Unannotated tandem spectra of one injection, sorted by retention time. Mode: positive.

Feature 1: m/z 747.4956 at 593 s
{148.9976, 100}
{184.0743, 41}
{265.2532, 11}
{469.2683, 17}
{575.5086, 14}
{577.5184, 55}
{578.5232, 16}
{601.5215, 43}
{602.5248, 22}
{603.5361, 44}
{604.5379, 17}
{605.5527, 35}
{623.5011, 37}
{624.5035, 11}
{625.5182, 37}
{626.5225, 11}
{745.4737, 60}
{747.4933, 84}

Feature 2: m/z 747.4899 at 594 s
{148.9980, 100}
{184.0742, 38}
{265.2545, 10}
{469.2689, 14}
{575.5052, 16}
{577.5223, 52}
{578.5215, 16}
{601.5193, 36}
{602.5265, 17}
{603.5353, 38}
{604.5350, 18}
{605.5516, 30}
{606.5540, 11}
{623.5018, 38}
{624.5042, 21}
{625.5159, 28}
{745.4758, 47}
{747.4910, 88}

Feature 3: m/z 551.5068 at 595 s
{95.0862, 34}
{109.1011, 23}
{135.1181, 21}
{282.2840, 37}
{549.3741, 27}
{549.4886, 34}
{551.5071, 100}

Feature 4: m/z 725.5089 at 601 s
{148.9981, 100}
{167.0090, 6}
{265.2525, 6}
{443.2560, 7}
{469.2689, 7}
{575.5051, 13}
{576.5098, 5}
{577.5209, 27}
{578.5195, 11}
{597.4860, 33}
{598.4896, 13}
{599.5023, 43}
{600.5071, 19}
{601.5186, 31}
{602.5229, 12}
{603.5340, 19}
{723.4929, 30}
{725.5076, 52}

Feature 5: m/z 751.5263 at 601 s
{148.9980, 100}
{167.0078, 6}
{184.0742, 13}
{467.2535, 6}
{469.2681, 12}
{577.5211, 40}
{578.5209, 16}
{601.5173, 17}
{602.5203, 7}
{603.5358, 17}
{604.5348, 6}
{623.5012, 36}
{624.5043, 18}
{625.5167, 30}
{626.5229, 15}
{748.4938, 19}
{749.5081, 53}
{751.5236, 50}

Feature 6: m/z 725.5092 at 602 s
{148.9984, 100}
{167.0080, 8}
{265.2537, 5}
{443.2551, 5}
{469.2704, 7}
{575.5054, 13}
{576.5072, 6}
{577.5182, 24}
{578.5235, 12}
{597.4862, 35}
{598.4885, 15}
{599.5002, 40}
{600.5061, 14}
{601.5195, 30}
{602.5229, 11}
{603.5318, 18}
{723.4937, 33}
{725.5082, 55}

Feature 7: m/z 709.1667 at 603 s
{184.0457, 3}
{184.0758, 4}
{578.5171, 7}
{579.5266, 23}
{580.5323, 12}
{587.5190, 4}
{705.5291, 11}
{706.5303, 14}
{707.1708, 100}
{707.5312, 6}
{709.1693, 45}

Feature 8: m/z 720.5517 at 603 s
{109.1014, 5}
{148.9984, 100}
{167.0086, 7}
{183.0424, 7}
{239.2380, 7}
{443.2499, 5}
{467.2554, 8}
{469.2668, 6}
{575.5031, 53}
{576.5053, 22}
{577.5182, 66}
{578.5234, 22}
{595.4713, 4}
{597.4839, 51}
{598.4899, 20}
{599.5045, 35}
{717.5212, 8}
{718.5247, 5}

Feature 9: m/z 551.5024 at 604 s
{95.0875, 23}
{123.1178, 23}
{239.2303, 26}
{282.2812, 27}
{549.3459, 24}
{549.4888, 50}
{551.5099, 100}

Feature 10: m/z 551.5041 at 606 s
{109.1023, 39}
{282.2796, 65}
{296.2623, 61}
{549.4860, 48}
{551.4988, 100}

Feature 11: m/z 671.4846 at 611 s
{95.0828, 4}
{184.0745, 11}
{333.2014, 11}
{389.2350, 8}
{549.4862, 6}
{550.4955, 4}
{575.5026, 8}
{577.5166, 12}
{668.4484, 6}
{669.4604, 19}
{671.4881, 100}

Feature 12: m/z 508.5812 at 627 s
{165.0930, 2}
{207.0996, 2}
{254.2830, 3}
{256.3045, 2}
{270.3190, 2}
{282.3127, 1}
{492.5588, 3}
{506.5709, 2}
{508.5813, 100}

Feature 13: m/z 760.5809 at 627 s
{183.0434, 4}
{184.0745, 100}
{185.0778, 7}
{239.2407, 5}
{265.2555, 4}
{313.2745, 5}
{575.5036, 43}
{576.5068, 18}
{577.5200, 69}
{578.5239, 28}
{579.5275, 6}
{760.5883, 8}

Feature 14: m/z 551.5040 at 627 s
{239.2419, 62}
{497.2744, 73}
{549.4830, 42}
{551.5070, 100}

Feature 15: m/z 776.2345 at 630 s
{148.9992, 19}
{184.0741, 40}
{223.0646, 34}
{225.0454, 12}
{281.0515, 12}
{285.0100, 28}
{297.0847, 14}
{299.0631, 56}
{300.0634, 14}
{355.0707, 100}
{356.0729, 32}
{357.0681, 19}
{359.0310, 43}
{360.0312, 19}
{371.1013, 36}
{429.0916, 22}
{603.5355, 27}
{604.5428, 12}

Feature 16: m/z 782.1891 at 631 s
{148.9987, 3}
{184.0740, 100}
{185.0760, 5}
{577.5209, 4}
{597.4891, 8}
{601.5231, 9}
{782.1860, 12}

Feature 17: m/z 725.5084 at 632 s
{148.9981, 100}
{167.0079, 7}
{443.2535, 5}
{469.2685, 7}
{575.5040, 16}
{576.5079, 6}
{577.5196, 23}
{578.5211, 13}
{597.4879, 40}
{598.4890, 17}
{599.5016, 43}
{600.5060, 16}
{601.5203, 26}
{602.5259, 10}
{603.5351, 22}
{604.5381, 7}
{723.4944, 37}
{725.5088, 60}

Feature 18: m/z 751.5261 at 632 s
{148.9982, 100}
{167.0090, 8}
{265.2539, 7}
{469.2732, 13}
{577.5190, 45}
{578.5214, 24}
{601.5215, 12}
{602.5260, 9}
{603.5336, 21}
{604.5410, 10}
{623.5029, 32}
{624.5034, 17}
{625.5170, 42}
{626.5207, 17}
{629.5483, 16}
{748.4974, 9}
{749.5077, 42}
{751.5241, 53}

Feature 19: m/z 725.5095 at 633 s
{109.1012, 6}
{148.9983, 100}
{167.0081, 7}
{443.2515, 7}
{469.2688, 7}
{575.5032, 15}
{577.5191, 27}
{578.5227, 10}
{597.4877, 37}
{598.4901, 17}
{599.4998, 41}
{600.5035, 17}
{601.5199, 26}
{602.5212, 11}
{603.5350, 24}
{604.5376, 6}
{723.4933, 35}
{725.5076, 56}

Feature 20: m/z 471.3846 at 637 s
{147.0854, 7}
{149.0937, 5}
{165.0916, 54}
{166.0959, 10}
{167.0732, 6}
{177.0931, 7}
{187.1110, 5}
{191.1073, 8}
{205.1223, 24}
{207.1024, 100}
{208.1046, 16}
{247.1354, 46}
{248.1382, 6}
{307.1089, 5}
{431.3507, 5}

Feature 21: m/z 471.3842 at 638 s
{137.0981, 5}
{147.0813, 6}
{165.0664, 5}
{165.0919, 48}
{167.0721, 6}
{177.0899, 8}
{187.0361, 6}
{187.1102, 8}
{191.1080, 10}
{192.1071, 5}
{205.1226, 29}
{207.1022, 100}
{208.1067, 12}
{247.1312, 23}
{248.1389, 5}
{429.3806, 4}
{469.3315, 4}

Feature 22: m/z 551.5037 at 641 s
{95.0863, 37}
{109.1022, 32}
{239.2356, 41}
{551.5014, 100}

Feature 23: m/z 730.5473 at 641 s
{83.0862, 4}
{95.0875, 5}
{109.1017, 5}
{121.1025, 4}
{135.1162, 6}
{148.9993, 14}
{183.0417, 10}
{247.2419, 5}
{263.2375, 6}
{265.2547, 15}
{337.2763, 7}
{339.2907, 11}
{601.5205, 65}
{602.5230, 33}
{603.5342, 100}
{604.5381, 36}
{605.5389, 9}
{727.5097, 15}

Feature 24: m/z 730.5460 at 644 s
{95.0865, 6}
{109.1029, 6}
{123.1187, 4}
{135.1178, 4}
{148.9983, 11}
{183.0431, 11}
{263.2334, 4}
{265.2517, 13}
{337.2740, 4}
{339.2912, 12}
{341.3055, 4}
{579.5279, 4}
{601.5176, 62}
{602.5231, 28}
{603.5358, 100}
{604.5394, 34}
{605.5425, 13}
{727.5155, 11}

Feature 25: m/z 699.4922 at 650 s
{95.0869, 6}
{109.1032, 7}
{123.1180, 6}
{148.9972, 9}
{183.0428, 14}
{239.2371, 11}
{263.2392, 5}
{265.2558, 6}
{313.2740, 13}
{337.2752, 5}
{551.5035, 4}
{573.4877, 7}
{575.5048, 100}
{576.5081, 39}
{577.5193, 83}
{578.5253, 19}
{697.4830, 5}
{699.4952, 6}

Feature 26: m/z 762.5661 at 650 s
{95.0879, 4}
{109.1001, 3}
{113.1348, 3}
{183.0422, 8}
{184.0739, 37}
{185.0774, 3}
{239.2358, 6}
{313.2745, 7}
{339.2940, 5}
{421.2729, 3}
{575.5034, 68}
{576.5076, 25}
{577.4419, 3}
{577.5191, 100}
{578.5238, 39}
{579.5257, 8}
{760.5992, 4}

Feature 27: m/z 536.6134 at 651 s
{282.2803, 19}
{283.2874, 4}
{363.1679, 4}
{534.6003, 7}
{536.6126, 100}

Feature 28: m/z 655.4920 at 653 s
{317.2083, 14}
{318.2099, 5}
{373.2385, 7}
{653.5151, 3}
{655.4893, 100}

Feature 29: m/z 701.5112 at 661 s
{95.0869, 6}
{109.1029, 5}
{148.9970, 7}
{155.0123, 6}
{183.0427, 14}
{239.2371, 13}
{263.2385, 8}
{265.2525, 7}
{313.2747, 13}
{337.2785, 5}
{339.2869, 5}
{573.4858, 5}
{575.5048, 77}
{576.5076, 36}
{577.5191, 100}
{578.5231, 35}
{579.5255, 4}
{699.4929, 6}

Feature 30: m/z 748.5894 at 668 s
{148.9983, 100}
{167.0080, 9}
{183.0424, 9}
{313.2726, 6}
{469.2709, 7}
{575.5043, 28}
{576.5075, 13}
{577.5194, 45}
{578.5207, 16}
{601.5176, 13}
{603.5342, 32}
{604.5402, 13}
{623.5003, 25}
{624.5070, 11}
{625.5153, 34}
{626.5229, 7}
{745.4791, 13}
{746.4797, 10}

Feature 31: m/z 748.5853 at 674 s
{148.9984, 100}
{167.0096, 11}
{313.2768, 9}
{469.2705, 10}
{575.5064, 25}
{576.5035, 8}
{577.5195, 53}
{578.5229, 19}
{601.5238, 16}
{602.5183, 9}
{603.5347, 28}
{604.5352, 11}
{623.5025, 20}
{624.5042, 11}
{625.5186, 30}
{626.5205, 11}
{745.4722, 16}
{746.4804, 11}

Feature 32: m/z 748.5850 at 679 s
{148.9980, 100}
{263.2401, 8}
{421.2709, 7}
{469.2720, 7}
{575.5024, 26}
{576.5084, 12}
{577.5193, 54}
{578.5234, 20}
{601.5195, 22}
{602.5274, 8}
{603.5339, 53}
{604.5322, 16}
{623.5040, 25}
{624.5027, 15}
{625.5155, 49}
{626.5213, 15}
{745.4693, 21}
{746.4818, 13}

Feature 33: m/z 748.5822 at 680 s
{148.9982, 100}
{183.0441, 9}
{339.2955, 7}
{469.2704, 9}
{575.5047, 32}
{576.5126, 12}
{577.5197, 48}
{578.5214, 24}
{601.5197, 10}
{602.5192, 11}
{603.5366, 44}
{604.5368, 16}
{623.4993, 22}
{624.5048, 11}
{625.5175, 36}
{626.5239, 14}
{745.4743, 23}
{746.4781, 10}

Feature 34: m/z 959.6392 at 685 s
{200.1245, 6}
{475.2876, 7}
{591.3757, 5}
{649.4163, 5}
{707.4489, 6}
{765.4977, 5}
{881.5682, 6}
{939.6241, 6}
{957.1693, 5}
{957.6431, 8}
{959.6382, 100}

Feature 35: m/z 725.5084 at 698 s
{148.9982, 100}
{167.0077, 8}
{443.2495, 5}
{467.2542, 6}
{469.2690, 7}
{575.5040, 14}
{576.5084, 6}
{577.5215, 25}
{578.5242, 11}
{597.4882, 27}
{598.4886, 9}
{599.5019, 37}
{600.5027, 12}
{601.5185, 12}
{602.5166, 4}
{603.5367, 10}
{723.4943, 33}
{725.5077, 50}

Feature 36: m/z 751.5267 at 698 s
{148.9984, 100}
{167.0114, 7}
{339.2827, 5}
{467.2567, 6}
{469.2638, 10}
{577.5210, 24}
{578.5197, 14}
{601.5191, 11}
{603.5338, 25}
{604.5370, 13}
{623.5014, 20}
{624.5058, 11}
{625.5172, 47}
{626.5169, 18}
{629.5484, 8}
{748.4982, 11}
{749.5071, 32}
{751.5237, 63}

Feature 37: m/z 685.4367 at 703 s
{423.2623, 2}
{436.4877, 13}
{683.4317, 3}
{685.4351, 100}

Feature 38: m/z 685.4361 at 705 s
{553.3336, 1}
{685.4362, 100}

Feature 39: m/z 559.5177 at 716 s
{310.3166, 1}
{559.5184, 100}

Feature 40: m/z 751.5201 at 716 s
{148.9986, 100}
{167.0097, 8}
{467.2549, 7}
{469.2740, 4}
{577.5200, 21}
{578.5142, 9}
{601.5138, 5}
{603.5318, 15}
{604.5407, 10}
{623.4984, 16}
{624.5056, 10}
{625.5187, 33}
{626.5208, 20}
{627.5238, 5}
{629.5546, 7}
{748.4998, 12}
{749.5104, 24}
{751.5243, 48}

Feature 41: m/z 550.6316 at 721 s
{264.2681, 6}
{547.3732, 4}
{548.6141, 4}
{550.6282, 100}

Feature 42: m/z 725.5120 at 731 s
{148.9980, 100}
{239.2384, 6}
{443.2556, 5}
{467.2592, 6}
{469.2746, 5}
{575.5029, 16}
{576.5090, 4}
{577.5182, 23}
{578.5198, 13}
{597.4885, 26}
{598.4914, 13}
{599.5000, 39}
{600.5018, 18}
{601.5201, 13}
{603.5322, 5}
{685.4352, 15}
{723.4962, 37}
{725.5083, 55}

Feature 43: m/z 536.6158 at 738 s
{282.2790, 15}
{283.2859, 2}
{299.3088, 2}
{492.5511, 4}
{534.5889, 3}
{536.6132, 100}

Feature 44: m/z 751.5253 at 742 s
{148.9977, 100}
{167.0107, 11}
{468.2640, 6}
{578.5179, 5}
{600.5228, 6}
{601.5156, 9}
{602.5241, 6}
{603.5347, 15}
{604.5420, 10}
{622.4896, 8}
{623.5026, 18}
{624.5088, 10}
{625.5162, 43}
{626.5211, 17}
{629.5501, 8}
{748.4957, 27}
{749.5120, 26}
{751.5233, 58}

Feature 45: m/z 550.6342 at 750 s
{550.6302, 100}

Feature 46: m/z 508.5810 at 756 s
{506.5720, 3}
{508.5836, 100}

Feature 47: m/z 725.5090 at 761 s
{148.9989, 100}
{239.2394, 7}
{443.2466, 5}
{467.2534, 5}
{469.2705, 8}
{575.5046, 17}
{576.5075, 7}
{577.5221, 25}
{578.5212, 11}
{597.4872, 26}
{598.4883, 12}
{599.4995, 46}
{600.5045, 15}
{601.5198, 6}
{685.4299, 6}
{686.4407, 6}
{723.4983, 30}
{725.5071, 58}

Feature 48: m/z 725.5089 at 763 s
{95.0856, 5}
{148.9981, 100}
{167.0092, 11}
{263.2393, 6}
{469.2780, 5}
{575.5100, 6}
{576.5054, 7}
{577.5200, 17}
{578.5267, 12}
{597.4838, 31}
{598.4893, 12}
{599.5022, 44}
{600.5079, 19}
{601.5208, 5}
{603.5304, 8}
{685.4314, 10}
{723.4896, 30}
{725.5073, 51}

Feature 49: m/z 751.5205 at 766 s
{148.9987, 100}
{467.2613, 8}
{577.5185, 9}
{601.5132, 13}
{602.5247, 7}
{603.5386, 23}
{604.5373, 12}
{622.4886, 13}
{623.4998, 11}
{625.5158, 47}
{626.5229, 22}
{627.5305, 6}
{629.5471, 6}
{748.4952, 16}
{749.5064, 29}
{751.5240, 47}

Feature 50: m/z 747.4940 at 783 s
{148.9980, 88}
{465.2374, 7}
{467.2520, 9}
{469.2703, 7}
{599.5060, 10}
{601.5272, 7}
{603.5394, 19}
{621.4847, 16}
{622.4911, 9}
{623.5029, 19}
{625.5195, 19}
{626.5099, 6}
{744.4814, 6}
{744.5820, 23}
{744.8362, 10}
{745.4760, 45}
{745.5853, 8}
{747.4934, 100}

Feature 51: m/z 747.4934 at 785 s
{148.9984, 64}
{170.9804, 10}
{465.2333, 7}
{467.2549, 10}
{469.2780, 10}
{491.2522, 7}
{599.5012, 13}
{601.5190, 10}
{603.5343, 16}
{621.4817, 25}
{622.4869, 10}
{623.5013, 13}
{625.5172, 17}
{626.5234, 9}
{744.4720, 9}
{744.5814, 9}
{745.4745, 54}
{747.4918, 100}

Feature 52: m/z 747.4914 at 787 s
{148.9986, 53}
{170.9805, 7}
{184.0733, 6}
{301.2145, 13}
{443.2509, 7}
{467.2545, 13}
{469.2708, 8}
{491.2523, 11}
{599.5046, 8}
{601.5222, 8}
{603.5369, 15}
{621.4854, 17}
{622.4932, 7}
{623.5016, 10}
{625.5180, 17}
{744.4656, 15}
{745.4756, 44}
{747.4913, 100}

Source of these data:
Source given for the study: food metagenome
Acquired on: maXis
Run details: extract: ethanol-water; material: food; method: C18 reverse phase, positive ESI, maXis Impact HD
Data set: GFOP - Food - Plate1-26;28
Repository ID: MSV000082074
